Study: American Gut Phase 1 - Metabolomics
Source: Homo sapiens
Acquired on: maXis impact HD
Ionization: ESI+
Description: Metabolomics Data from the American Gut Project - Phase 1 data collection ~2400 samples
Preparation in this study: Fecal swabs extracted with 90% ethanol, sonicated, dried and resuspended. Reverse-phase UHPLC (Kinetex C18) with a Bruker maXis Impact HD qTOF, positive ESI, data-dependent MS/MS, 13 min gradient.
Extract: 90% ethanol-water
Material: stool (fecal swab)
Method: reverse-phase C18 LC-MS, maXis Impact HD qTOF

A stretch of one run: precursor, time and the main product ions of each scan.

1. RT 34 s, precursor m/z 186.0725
Product m/z & I \\
186.0715 & 68 \\
179.9923 & 21 \\
167.0746 & 30 \\
167.0553 & 25 \\
161.9445 & 19 \\
159.0344 & 28 \\
140.0701 & 100 \\
135.9932 & 20 \\
130.9897 & 21 \\
128.9518 & 23 \\
91.0553 & 30 \\

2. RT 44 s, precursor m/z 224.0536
Product m/z & I \\
211.9229 & 6 \\
206.0452 & 25 \\
182.9842 & 5 \\
179.0506 & 6 \\
178.0822 & 12 \\
178.0465 & 5 \\
177.0910 & 4 \\
177.0571 & 7 \\
165.0537 & 6 \\
163.0590 & 13 \\
162.0545 & 100 \\
162.0156 & 5 \\
154.9760 & 6 \\
145.0455 & 6 \\
144.0439 & 7 \\
135.0438 & 10 \\
116.0494 & 7 \\
108.0431 & 4 \\

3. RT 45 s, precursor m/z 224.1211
Product m/z & I \\
224.1237 & 24 \\
213.0300 & 5 \\
206.0826 & 4 \\
184.9636 & 7 \\
179.1401 & 5 \\
176.9747 & 5 \\
164.0341 & 9 \\
163.0585 & 6 \\
162.0539 & 100 \\
155.9775 & 6 \\
144.9298 & 6 \\
142.9618 & 4 \\
134.0627 & 7 \\
126.0517 & 4 \\
122.9686 & 7 \\
121.0673 & 4 \\
120.9770 & 9 \\
93.0726 & 8 \\

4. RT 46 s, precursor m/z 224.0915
Product m/z & I \\
215.8825 & 6 \\
205.0815 & 5 \\
200.8726 & 7 \\
189.8508 & 8 \\
182.9879 & 9 \\
179.0856 & 10 \\
165.0526 & 16 \\
163.0602 & 10 \\
162.1981 & 6 \\
162.0559 & 100 \\
141.9618 & 7 \\
132.0452 & 7 \\
109.1032 & 8 \\

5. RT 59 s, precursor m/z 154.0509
Product m/z & I \\
154.0497 & 100 \\
136.0463 & 11 \\
134.9887 & 8 \\
130.0159 & 17 \\
118.9201 & 7 \\
106.9897 & 10 \\
92.0526 & 14 \\

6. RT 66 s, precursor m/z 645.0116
Product m/z & I \\
645.0192 & 81 \\
643.3286 & 24 \\
643.2357 & 100 \\
643.0052 & 24 \\
627.9560 & 23 \\
624.2117 & 17 \\
552.9825 & 26 \\
552.5509 & 46 \\
542.9057 & 32 \\
475.5800 & 37 \\
455.1058 & 20 \\
428.1089 & 30 \\
427.1674 & 25 \\
423.0292 & 29 \\
402.0667 & 40 \\
389.9653 & 27 \\
335.0171 & 30 \\
300.0753 & 34 \\
287.8925 & 44 \\
261.0918 & 30 \\
218.9319 & 20 \\
180.0645 & 20 \\

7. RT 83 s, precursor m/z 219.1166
Product m/z & I \\
217.1055 & 100 \\
213.9771 & 18 \\
186.1207 & 22 \\
178.0077 & 22 \\

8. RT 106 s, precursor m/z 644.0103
Product m/z & I \\
644.0133 & 100 \\
640.9955 & 8 \\
625.2205 & 3 \\
598.2084 & 3 \\
564.7662 & 5 \\
549.8712 & 3 \\
524.9496 & 4 \\
520.8993 & 4 \\
482.9535 & 5 \\
473.0153 & 3 \\
470.9912 & 4 \\
464.1777 & 4 \\
395.1217 & 6 \\
366.9199 & 4 \\
358.0460 & 3 \\
280.1050 & 5 \\

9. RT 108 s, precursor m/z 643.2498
Product m/z & I \\
643.2411 & 100 \\
641.4987 & 16 \\
602.0245 & 10 \\
582.0172 & 10 \\
545.0618 & 12 \\
537.0408 & 13 \\
520.9298 & 16 \\
512.0062 & 10 \\
501.8296 & 17 \\
464.9424 & 11 \\
463.1807 & 46 \\
320.9331 & 13 \\
308.9135 & 12 \\
282.2486 & 17 \\
268.0914 & 10 \\
254.9071 & 14 \\

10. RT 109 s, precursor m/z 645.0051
Product m/z & I \\
644.9998 & 34 \\
643.2383 & 100 \\
628.3499 & 19 \\
620.6414 & 17 \\
583.2155 & 20 \\
582.7919 & 16 \\
571.8734 & 21 \\
555.0077 & 23 \\
552.1282 & 19 \\
529.0521 & 13 \\
528.8787 & 14 \\
500.4556 & 20 \\
464.1878 & 11 \\
423.5021 & 12 \\
413.8727 & 11 \\
335.1671 & 22 \\
147.9534 & 17 \\

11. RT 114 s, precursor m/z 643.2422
Product m/z & I \\
643.2454 & 100 \\
640.9986 & 48 \\
622.0317 & 18 \\
605.2249 & 16 \\
600.1922 & 29 \\
582.2281 & 18 \\
577.1209 & 20 \\
560.0193 & 27 \\
558.1008 & 21 \\
546.6670 & 34 \\
540.9396 & 19 \\
529.0064 & 21 \\
526.9905 & 20 \\
463.1284 & 27 \\
453.8452 & 17 \\
374.9870 & 19 \\
359.0982 & 22 \\
340.7460 & 24 \\
331.1187 & 27 \\
322.8105 & 26 \\
319.1149 & 32 \\
313.2302 & 21 \\
266.9338 & 23 \\
222.8982 & 17 \\
222.0769 & 24 \\
167.0331 & 30 \\

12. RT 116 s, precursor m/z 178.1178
Product m/z & I \\
178.1213 & 100 \\
166.9883 & 6 \\
155.9774 & 6 \\
143.0018 & 5 \\
119.0495 & 42 \\
96.9396 & 6 \\
91.0543 & 13 \\
